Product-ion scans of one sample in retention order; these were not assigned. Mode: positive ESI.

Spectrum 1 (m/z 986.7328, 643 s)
89.0610 4
95.0867 2
109.1010 2
123.1167 1
131.0715 1
133.0865 12
149.1323 2
151.0986 2
161.1315 2
163.1483 1
175.1494 1
177.1130 6
195.1225 4
221.1380 2
239.1484 4
245.2276 7
263.2367 10
264.2392 2
281.2476 1
283.1749 3
289.2518 2
305.2505 2
307.2632 100
308.2664 20
309.2769 7
310.2825 1
311.2953 2
327.2021 2
333.2795 2
335.2934 1
351.2886 3
439.3413 2
875.5685 1
919.5959 2
963.6212 4
964.6313 2

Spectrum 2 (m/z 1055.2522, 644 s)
89.0602 4
95.0871 1
109.1024 2
133.0860 15
134.0907 1
151.1485 1
175.0973 1
177.1121 7
195.1214 3
221.1372 2
239.1491 2
245.2264 5
263.2366 9
264.2413 2
281.2498 1
283.1762 1
289.2511 2
305.2464 2
307.2631 100
308.2670 21
309.2740 4
311.2943 2
327.2003 1
333.2774 2
351.2895 3
371.2278 2
439.3464 1
525.2887 1
569.3134 1
701.3957 1
1007.6523 1
1052.2690 2
1052.7711 2
1053.2783 1
1053.7372 2
1055.2444 26

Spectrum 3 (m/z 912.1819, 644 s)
89.0607 4
95.0847 2
121.0999 2
123.1176 2
133.0863 11
135.1175 2
137.1331 2
147.1169 2
149.1328 2
151.0965 2
151.1501 2
161.1318 2
163.1483 2
165.1638 2
175.1490 2
177.1120 5
179.1783 1
195.1227 4
239.1471 3
245.2272 10
246.2295 2
263.2368 14
264.2413 3
283.1743 2
289.2531 2
307.2633 100
308.2666 21
309.2765 7
310.2806 2
311.2912 2
351.2894 2
613.4307 2
787.5174 2
831.5425 3
875.5734 2
908.1492 2

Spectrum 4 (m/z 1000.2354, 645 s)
89.0611 4
95.0865 1
109.1020 1
123.1178 2
133.0863 11
135.1160 1
137.1322 1
149.1325 1
151.0981 1
163.1480 1
177.1126 5
195.1238 3
221.1390 1
239.1486 3
245.2263 6
246.2285 1
263.2372 10
264.2426 2
281.2497 1
283.1740 2
289.2525 2
305.2477 2
307.2635 100
308.2664 23
309.2755 6
311.2945 1
327.2021 2
333.2778 2
351.2892 2
371.2289 1
613.3397 1
875.5670 1
996.2009 1
996.6955 2
997.2026 2
997.7000 1

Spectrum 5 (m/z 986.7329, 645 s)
89.0604 4
95.0864 1
109.1016 2
123.1167 1
133.0860 12
151.0967 2
151.1476 1
163.1485 1
165.1644 1
177.1125 7
179.1801 1
195.1230 4
221.1392 1
239.1493 5
245.2271 6
246.2306 2
263.2365 10
264.2401 2
281.2470 1
283.1753 3
289.2537 3
305.2473 2
307.2635 100
308.2667 22
309.2761 7
310.2812 1
311.2984 2
333.2776 2
351.2880 3
395.3142 1
439.3439 1
831.5501 1
875.5729 2
919.5993 2
963.6244 4
964.6325 2

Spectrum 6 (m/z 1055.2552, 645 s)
89.0608 5
95.0861 1
133.0857 14
145.0870 1
175.0961 1
177.1126 7
195.1216 2
221.1395 2
239.1509 2
245.2262 4
246.2301 1
263.2381 10
264.2410 1
283.1751 2
289.2527 2
305.2492 1
307.2636 100
308.2666 22
309.2734 5
311.2935 2
333.2789 2
335.2947 1
351.2894 3
395.3149 1
439.3423 1
613.3408 2
657.3641 2
701.3949 2
963.6252 1
1007.6483 1
1052.2656 1
1052.7211 1
1052.7698 2
1053.2821 1
1053.7418 2
1055.2484 29

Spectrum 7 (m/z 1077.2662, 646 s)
89.0608 4
131.0709 1
133.0868 13
134.0904 1
147.1169 1
161.1344 1
177.1125 6
195.1230 2
221.1391 2
239.1488 1
245.2281 4
263.2377 7
264.2402 2
283.1751 2
289.2543 2
305.2467 1
307.2635 100
308.2668 20
309.2743 4
327.2034 1
333.2784 2
335.2952 1
351.2899 3
457.3505 1
525.2897 1
545.4030 1
657.3716 1
701.3930 1
745.4238 1
875.5713 2
1007.6488 2
1008.6618 1
1074.2787 2
1074.7927 3
1075.2700 2
1077.2578 33

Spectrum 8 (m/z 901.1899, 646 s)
81.0701 2
89.0609 5
95.0862 2
109.1018 2
123.1162 2
133.0860 10
137.1324 1
149.1315 1
151.1494 2
161.1324 2
165.0912 7
177.1128 5
195.1237 3
221.1389 2
239.1483 2
245.2276 6
263.2362 10
264.2396 2
283.1764 2
283.2626 1
289.2525 2
305.2498 2
307.2632 100
307.7640 1
308.2670 21
309.2761 8
310.2822 1
333.2764 2
351.2908 3
352.2915 1
429.3724 2
474.4322 1
897.2729 1
897.6121 2
897.9421 1
898.6339 1

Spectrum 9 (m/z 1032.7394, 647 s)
89.0609 5
109.1023 2
131.0711 2
133.0871 16
151.0970 2
161.1345 1
177.1127 8
195.1228 3
221.1398 2
239.1483 4
245.2257 4
263.2379 9
264.2388 2
283.1744 3
289.2531 3
305.2479 2
307.2636 100
308.2668 22
309.2757 5
311.2931 2
327.2025 2
333.2808 2
335.2941 2
351.2897 2
439.3448 1
613.3421 2
657.3619 1
739.4691 1
875.5658 2
876.5704 2
919.5975 2
1029.6780 2
1030.2625 2
1030.7457 2
1031.2184 2
1032.7324 23

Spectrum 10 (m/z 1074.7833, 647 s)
89.0607 4
133.0860 11
134.0884 1
161.1320 1
163.1458 1
175.1470 1
177.1123 7
195.1224 2
221.1377 2
239.1487 2
245.2275 4
263.2374 7
264.2391 1
283.1731 1
289.2559 2
305.2472 1
307.2631 100
308.2670 22
309.2743 5
310.2831 1
311.2966 2
327.2013 1
333.2785 2
351.2903 3
439.3402 2
457.3525 1
545.4058 1
589.4312 1
613.3400 1
657.3655 1
701.3974 1
745.4199 2
875.5706 1
1007.6491 2
1008.6546 1
1074.7803 2

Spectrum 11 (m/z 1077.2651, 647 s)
89.0606 4
109.1019 2
123.1174 1
131.0707 1
133.0867 14
163.1481 1
175.0963 1
177.1135 7
195.1239 1
221.1377 1
239.1509 1
245.2270 5
263.2367 8
264.2396 3
283.1746 1
289.2540 2
307.2636 100
308.2672 24
309.2729 4
325.2762 1
333.2801 2
335.2987 1
351.2911 2
439.3401 1
545.4102 1
569.3186 1
613.3430 1
701.3952 2
745.4219 2
875.5671 2
1007.6441 2
1008.6545 1
1074.2847 2
1074.7761 2
1075.2847 2
1077.2607 36

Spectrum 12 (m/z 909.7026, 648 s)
89.0615 4
95.0866 3
97.1022 2
109.1024 3
123.1180 3
133.0866 10
135.1168 2
137.1335 2
147.1162 2
149.1333 3
151.0966 2
161.1329 2
165.1644 2
175.1490 2
177.1122 5
189.1621 2
195.1231 4
239.1505 2
245.2265 12
246.2330 3
263.2363 17
264.2397 3
289.2517 2
307.2637 100
308.2673 21
309.2762 8
310.2831 2
311.2945 2
351.2894 2
613.4293 3
613.9320 2
787.5176 2
831.5447 3
875.5676 2
907.6402 4
908.1423 4

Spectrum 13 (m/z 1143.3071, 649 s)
89.0613 3
133.0866 11
144.0775 1
149.1328 1
165.0899 1
166.0921 1
177.1129 6
188.1027 1
195.1224 1
221.1386 2
239.1504 2
245.2282 4
263.2375 7
264.2402 1
283.1755 2
289.2533 1
305.2467 2
307.2635 100
308.2671 20
309.2738 4
327.2030 1
333.2802 2
351.2916 2
439.3398 1
457.3528 2
501.3801 1
545.4044 1
589.4338 2
745.4169 1
877.5039 1
1095.7021 3
1096.7092 2
1140.3260 3
1140.8236 3
1141.3278 3
1143.3003 36

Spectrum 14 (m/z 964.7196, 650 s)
89.0611 4
95.0860 1
97.1018 1
109.1023 2
121.1014 1
123.1166 1
133.0867 13
151.0974 2
161.1322 1
163.1480 1
165.1268 1
165.1648 1
175.1488 1
177.1121 6
179.1432 1
195.1234 5
221.1400 2
239.1488 3
245.2274 5
263.2372 9
264.2402 2
283.1744 3
283.2654 2
289.2535 3
305.2473 1
307.2633 100
308.2666 23
309.2767 6
327.1988 1
333.2790 3
335.2982 1
351.2904 3
439.3458 1
875.5733 1
876.5721 1
919.5934 1

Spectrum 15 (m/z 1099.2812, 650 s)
89.0607 4
133.0864 12
134.0903 1
163.1501 1
177.1127 7
195.1241 2
245.2263 5
263.2377 8
264.2411 1
283.1747 2
289.2518 2
305.2472 1
307.2635 100
308.2670 20
309.2725 5
310.2829 1
311.2945 1
333.2816 1
351.2909 2
395.3160 1
439.3413 2
457.3524 2
545.4073 2
657.3690 1
745.4175 1
789.4515 1
805.5051 1
963.6177 4
964.6219 3
1007.6495 1
1095.7054 1
1096.2992 2
1096.7932 3
1097.2955 2
1097.7806 2
1099.2719 35

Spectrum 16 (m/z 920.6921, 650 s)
89.0606 4
95.0863 2
109.1022 2
123.1181 2
133.0863 11
137.1327 1
149.1311 2
161.1341 1
165.0919 4
165.1640 2
177.1129 5
195.1249 3
221.1398 1
239.1486 2
245.2270 8
246.2294 2
263.2364 12
264.2397 2
281.2478 2
283.1736 2
283.2631 1
289.2525 3
305.2457 1
307.2634 100
308.2676 20
309.2770 7
310.2816 1
311.2959 2
327.2022 2
333.2798 2
335.2939 1
351.2916 3
371.2314 1
488.4494 1
489.4503 1
831.5470 1

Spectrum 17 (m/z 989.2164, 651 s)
89.0609 5
95.0865 2
109.1029 2
133.0866 13
137.1317 2
147.1187 2
149.1339 2
151.0998 2
163.1484 2
165.1643 2
177.1121 7
179.1452 1
195.1227 4
221.1391 2
239.1498 4
245.2262 6
246.2305 2
263.2373 11
264.2411 2
283.1757 3
289.2530 2
307.2636 100
308.2670 22
309.2773 8
310.2795 2
327.2015 2
333.2814 2
351.2898 3
875.5674 2
919.5944 3
963.6309 4
964.6292 3
986.6829 3
987.1917 3
987.6931 3
989.2126 53

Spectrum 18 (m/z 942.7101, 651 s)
89.0613 5
95.0867 2
109.1021 1
133.0870 12
137.1333 1
149.1328 2
151.0972 1
151.1509 1
161.1338 1
165.0917 1
175.1515 1
177.1123 5
195.1233 5
221.1399 1
239.1500 3
245.2256 7
246.2288 1
263.2369 10
264.2409 2
283.1747 2
283.2615 2
289.2522 1
305.2503 2
307.2638 100
308.2667 22
309.2783 7
310.2800 1
311.2927 1
333.2807 2
335.2977 1
351.2928 3
439.3431 1
516.4417 1
795.5582 1
796.0571 1
940.9656 1

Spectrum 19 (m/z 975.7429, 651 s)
89.0607 4
95.0869 2
123.1164 2
133.0866 11
137.1333 2
147.1181 1
149.1338 1
151.0975 2
161.1340 2
163.1492 2
175.1490 1
177.1128 5
195.1235 5
221.1394 1
239.1492 4
245.2268 8
246.2289 1
263.2374 11
264.2408 2
283.1736 3
289.2541 2
305.2504 1
307.2635 100
308.2676 23
309.2763 7
310.2843 2
311.2972 2
333.2785 2
351.2902 3
875.5767 2
919.5953 3
920.5983 2
963.6245 5
964.6260 3
973.6819 3
974.1797 3

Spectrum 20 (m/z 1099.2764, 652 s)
89.0608 5
95.0862 1
109.1018 1
131.0712 1
133.0870 15
175.0968 2
177.1130 6
195.1220 3
221.1388 2
239.1473 1
245.2259 4
263.2381 8
264.2426 2
283.1744 2
289.2505 2
307.2638 100
308.2667 22
309.2737 5
325.2755 1
333.2780 2
335.2921 1
351.2925 3
352.2914 1
457.3526 2
545.4083 1
569.3163 1
701.3901 1
805.5030 2
963.6255 4
964.6235 2
1007.6618 1
1096.3018 2
1096.7983 3
1097.2985 3
1097.7754 2
1099.2703 38

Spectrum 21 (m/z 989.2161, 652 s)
89.0610 5
95.0864 2
109.1020 1
123.1171 1
133.0863 12
147.1172 1
151.0983 2
151.1475 2
161.1317 1
175.1492 1
177.1122 6
195.1228 5
239.1479 4
245.2273 7
246.2282 1
263.2373 10
264.2396 1
283.1755 3
289.2541 2
307.2635 100
308.2670 23
309.2760 8
310.2805 2
311.2950 2
327.2006 1
333.2788 2
351.2883 2
831.5442 1
875.5678 2
919.5951 3
963.6227 4
964.6262 2
986.6908 3
987.1956 3
987.6882 3
989.2129 57

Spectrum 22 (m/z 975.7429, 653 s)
89.0610 4
95.0869 2
109.1012 1
123.1179 2
133.0864 11
137.1324 1
149.1314 1
151.0973 3
161.1323 2
163.1487 1
177.1124 5
195.1223 6
239.1499 4
245.2269 7
246.2287 1
263.2369 13
264.2419 2
281.2490 2
283.1735 2
289.2529 3
307.2631 100
308.2664 22
309.2764 7
310.2834 1
311.2944 2
327.1996 2
351.2881 3
439.3441 2
831.5347 2
875.5677 2
919.6024 3
920.5993 2
963.6210 5
964.6244 2
973.6820 3
974.1855 4

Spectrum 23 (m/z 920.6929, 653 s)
89.0611 4
95.0858 2
109.1028 2
121.1013 1
123.1169 2
133.0862 10
135.1177 1
147.1187 2
149.1344 2
151.1007 1
151.1484 1
163.1485 2
165.0907 5
165.1657 2
175.1503 2
177.1119 5
195.1227 2
221.1410 1
239.1478 2
245.2272 8
246.2307 2
263.2373 11
264.2408 3
283.1754 1
283.2643 1
289.2526 2
307.2633 100
308.2672 19
309.2762 6
310.2858 2
333.2809 2
351.2874 2
395.3149 1
488.4478 2
633.4274 1
773.5441 2

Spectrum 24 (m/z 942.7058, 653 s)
89.0602 5
95.0869 1
109.1022 2
121.1014 1
123.1169 1
133.0868 12
149.1322 1
161.1347 2
163.1472 1
165.0917 1
165.1633 1
175.1479 1
177.1135 6
177.1645 1
195.1237 5
221.1374 1
239.1497 4
245.2260 7
246.2298 1
263.2376 10
264.2411 2
283.1745 3
283.2653 2
289.2570 2
307.2632 100
308.2672 23
309.2777 8
311.2904 2
325.2716 1
327.1997 2
333.2757 2
351.2906 3
395.3134 1
439.3425 1
516.4335 1
940.9672 2

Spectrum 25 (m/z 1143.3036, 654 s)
89.0614 4
131.0692 1
133.0860 12
149.1336 1
177.1122 6
195.1243 2
221.1399 3
239.1473 1
245.2263 5
263.2370 8
264.2412 2
265.1656 1
283.1759 1
289.2558 1
307.2638 100
308.2666 23
309.2739 4
325.2725 2
327.2032 1
333.2796 1
351.2903 3
439.3428 1
501.3821 2
657.3643 1
701.3945 1
745.4194 1
877.4985 2
921.5237 1
963.6308 1
1095.7026 4
1096.7034 2
1139.7318 1
1140.3136 2
1140.8024 3
1141.3317 3
1143.3018 45

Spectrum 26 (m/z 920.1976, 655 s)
89.0611 4
95.0859 2
109.1011 2
121.1017 2
123.1183 3
133.0863 10
135.1170 2
137.1317 2
151.1471 1
163.1476 3
165.0918 4
175.1479 1
177.1114 5
195.1242 3
239.1481 3
245.2263 8
246.2305 2
263.2382 13
264.2396 3
281.2478 2
283.1761 2
283.2642 2
289.2539 2
305.2448 2
307.2639 100
308.2677 24
309.2752 8
311.2961 2
325.2740 2
327.1984 1
333.2759 3
351.2913 3
395.3165 1
488.4484 3
613.4319 2
773.5438 2

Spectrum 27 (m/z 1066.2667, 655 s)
89.0603 3
95.0870 1
101.0614 1
109.1024 2
133.0861 13
177.1124 7
221.1391 2
239.1483 1
245.2282 4
263.2375 6
264.2448 2
283.1756 1
289.2493 1
307.2629 100
308.2677 22
309.2735 5
311.2931 1
327.2042 2
333.2773 1
351.2908 3
371.2300 1
439.3391 1
545.4069 1
613.3395 1
657.3663 1
745.4253 1
783.5013 1
783.9991 1
919.5886 2
1007.6548 1
1062.2336 1
1062.7408 2
1063.2322 2
1063.7302 1
1064.2400 1
1064.7559 1

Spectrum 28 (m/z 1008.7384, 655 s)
89.0608 5
109.1027 1
121.1000 1
133.0866 13
134.0894 1
135.1162 1
151.0975 1
151.1499 1
161.1316 1
163.1451 1
175.0968 2
175.1514 1
177.1130 8
195.1239 2
221.1393 3
239.1481 2
245.2269 5
246.2309 2
263.2370 8
264.2412 1
281.2478 1
283.1754 3
289.2527 2
305.2451 2
307.2637 100
308.2667 21
309.2761 6
310.2863 2
311.2926 1
327.1974 2
333.2802 2
351.2901 3
525.2877 1
569.3166 2
831.5447 1
875.5721 2

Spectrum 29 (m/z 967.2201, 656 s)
89.0607 5
95.0857 1
109.1013 2
123.1183 2
133.0870 13
137.1327 1
147.1164 1
149.1342 1
151.0975 1
163.1470 1
177.1119 6
195.1236 5
221.1388 1
239.1487 3
245.2265 6
263.2378 10
264.2378 1
283.1725 3
289.2505 2
305.2451 2
307.2637 100
308.2678 21
309.2757 7
310.2844 2
311.2971 1
327.2013 2
333.2804 2
351.2900 3
439.3406 2
875.5705 1
919.5993 2
920.5997 2
964.6310 1
964.6841 1
965.1697 1
965.6769 2

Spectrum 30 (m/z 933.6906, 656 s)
89.0610 4
95.0864 2
97.1025 1
109.1010 2
121.1004 2
133.0865 9
135.1160 2
149.1329 1
151.1493 2
161.1330 2
163.1482 2
177.1130 5
179.1422 1
179.1793 1
195.1213 3
211.1716 1
239.1475 3
245.2265 7
246.2304 2
263.2373 14
264.2426 2
281.2491 1
283.1747 2
283.2626 2
289.2559 1
305.2499 2
307.2634 100
308.2677 23
309.2751 6
311.2969 2
333.2794 2
351.2867 3
919.6002 2
930.1533 3
930.6570 2
931.1550 1

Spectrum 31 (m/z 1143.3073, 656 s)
89.0597 3
123.1165 2
131.0710 1
133.0865 12
175.0983 1
177.1127 6
195.1235 1
239.1486 2
245.2277 4
246.2320 1
263.2374 8
283.1738 2
289.2512 2
305.2437 1
307.2635 100
308.2665 21
309.2732 4
325.2744 1
333.2791 2
335.2939 1
351.2912 2
369.3000 1
413.3289 1
501.3822 2
657.3702 1
877.4982 1
921.5212 2
963.6252 1
1095.6962 2
1096.7098 2
1139.7357 1
1140.3191 2
1140.8210 3
1141.3170 2
1141.7979 3
1143.3010 43

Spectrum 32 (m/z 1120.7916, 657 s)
89.0607 5
95.0864 1
121.1015 1
131.0710 1
133.0868 11
166.0906 1
177.1119 6
195.1246 2
221.1371 1
239.1495 2
245.2265 4
263.2382 7
264.2401 2
283.1731 1
289.2518 2
305.2496 1
307.2632 100
308.2669 23
309.2725 5
310.2810 1
333.2779 1
351.2907 3
457.3481 1
501.3839 2
545.4042 1
589.4291 2
745.4230 1
833.4672 1
1051.6742 4
1052.6904 2
1053.6898 1
1118.3082 3
1118.8081 3
1120.7842 34

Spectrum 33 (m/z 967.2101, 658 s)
89.0613 4
95.0873 1
109.1023 2
123.1172 1
133.0867 10
135.1174 1
137.1335 1
149.1320 1
151.0957 2
151.1496 1
163.1478 2
175.1479 2
177.1128 6
195.1241 3
221.1379 1
239.1492 4
245.2259 6
246.2301 1
263.2361 8
264.2420 1
283.1735 2
289.2542 2
305.2467 1
307.2632 100
308.2673 21
309.2753 7
311.2908 2
333.2778 3
351.2888 4
831.5450 1
875.5718 2
919.5903 3
964.6620 2
965.1790 1
965.6765 2
967.1987 30

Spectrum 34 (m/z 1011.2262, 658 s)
89.0603 5
109.1020 2
123.1173 2
133.0867 16
149.1307 1
151.0971 2
151.1487 2
163.1485 2
165.1648 2
177.1117 8
195.1245 2
221.1399 2
239.1494 4
245.2268 7
246.2307 2
263.2363 9
264.2405 2
283.1753 3
289.2534 2
307.2629 100
308.2667 21
309.2738 6
311.2943 2
327.2007 3
351.2853 3
439.3416 2
569.3194 2
613.3359 2
875.5710 1
1008.3293 2
1008.6700 5
1009.0027 2
1009.2016 3
1009.3347 3
1009.6859 3
1011.2238 36

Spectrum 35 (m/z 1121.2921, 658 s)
89.0615 4
109.1018 1
133.0866 12
177.1123 5
195.1223 2
221.1378 1
239.1504 2
245.2260 4
263.2372 7
283.1777 1
289.2484 1
305.2496 1
307.2638 100
308.2666 23
309.2699 4
325.2721 1
333.2789 1
351.2900 3
439.3464 1
457.3541 1
501.3806 2
545.4077 1
589.4332 2
613.3354 1
745.4156 1
789.4437 1
828.0223 1
833.4700 2
834.4818 1
877.5063 2
1051.6801 5
1052.6793 3
1118.3043 2
1118.8113 3
1119.3064 3
1121.2853 47

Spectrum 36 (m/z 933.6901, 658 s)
81.0709 1
89.0609 6
95.0862 1
109.1015 2
123.1175 1
133.0862 10
135.1170 1
149.1325 2
151.1009 1
161.1318 2
163.1496 2
165.0896 1
175.1505 2
177.1117 6
179.1798 1
195.1223 4
221.1404 1
239.1491 4
245.2252 7
246.2327 2
263.2378 10
283.1778 2
283.2628 2
289.2522 3
307.2636 100
308.2676 23
309.2770 8
311.2978 2
333.2767 2
351.2899 2
352.2921 1
502.4241 1
502.4696 1
930.1480 2
930.6627 2
931.1563 2

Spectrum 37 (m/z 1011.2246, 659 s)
89.0609 5
95.0867 3
133.0862 17
151.0965 1
161.1339 2
163.1485 1
166.0935 1
175.0948 1
177.1126 7
195.1248 2
221.1395 3
239.1497 4
245.2259 6
263.2371 8
264.2416 2
283.1745 3
289.2545 3
305.2491 2
307.2638 100
308.2668 20
309.2749 6
327.1993 2
333.2802 2
351.2870 3
395.3175 1
439.3391 1
569.3124 2
831.5490 3
832.5566 1
1008.3361 1
1008.6788 4
1009.0092 2
1009.2145 1
1009.3517 1
1009.7084 3
1011.2239 36

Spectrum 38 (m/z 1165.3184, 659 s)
89.0610 3
95.0856 1
133.0868 11
149.1341 1
165.0896 1
166.0915 2
177.1121 5
195.1241 1
200.2382 1
210.1156 1
221.1387 2
232.1306 1
239.1498 2
245.2259 5
263.2372 6
283.1736 2
289.2523 2
307.2633 100
308.2672 22
309.2770 6
325.2758 1
333.2798 2
351.2898 3
352.2932 1
369.2964 1
413.3266 2
457.3508 2
501.3809 2
545.4089 2
745.4177 1
921.5195 2
965.5487 1
1162.3334 2
1162.8293 3
1163.3407 2
1165.3142 45

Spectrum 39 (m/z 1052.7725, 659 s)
89.0597 4
95.0865 2
133.0867 14
135.1183 1
137.1304 1
149.1332 1
163.1480 1
175.0963 1
177.1128 7
221.1409 2
239.1480 2
245.2283 4
263.2361 8
264.2429 2
265.1611 1
283.1745 2
305.2456 2
307.2636 100
308.2674 22
309.2755 5
311.2946 1
327.1992 1
333.2798 2
351.2899 3
457.3515 1
525.2936 1
545.4031 1
657.3651 2
701.3929 3
702.4044 1
745.4218 1
831.5457 2
963.6224 2
1007.6509 2
1008.6575 1
1052.7655 2

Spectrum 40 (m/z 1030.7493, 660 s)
89.0609 5
95.0858 1
109.1028 2
123.1180 2
133.0868 13
137.1338 1
151.0997 2
163.1489 1
175.0963 1
175.1472 1
177.1119 7
195.1239 3
221.1387 3
239.1526 2
245.2265 6
246.2301 1
263.2380 10
264.2410 2
283.1743 2
289.2542 2
307.2637 100
308.2681 21
309.2779 6
311.2972 1
327.2045 2
333.2787 2
351.2891 4
395.3130 2
439.3412 1
569.3172 2
613.3471 2
657.3701 1
739.4644 2
875.5659 2
963.6266 2
1030.7587 2

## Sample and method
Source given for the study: food metagenome
Acquired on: maXis
Method: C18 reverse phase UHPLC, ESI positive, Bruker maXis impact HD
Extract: ethanol-water (9:1)
Setting: liquid
Material: beverage
Food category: beverage_nonalcoholic
Data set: GFOP - Food - Beverage - Data set 1
Repository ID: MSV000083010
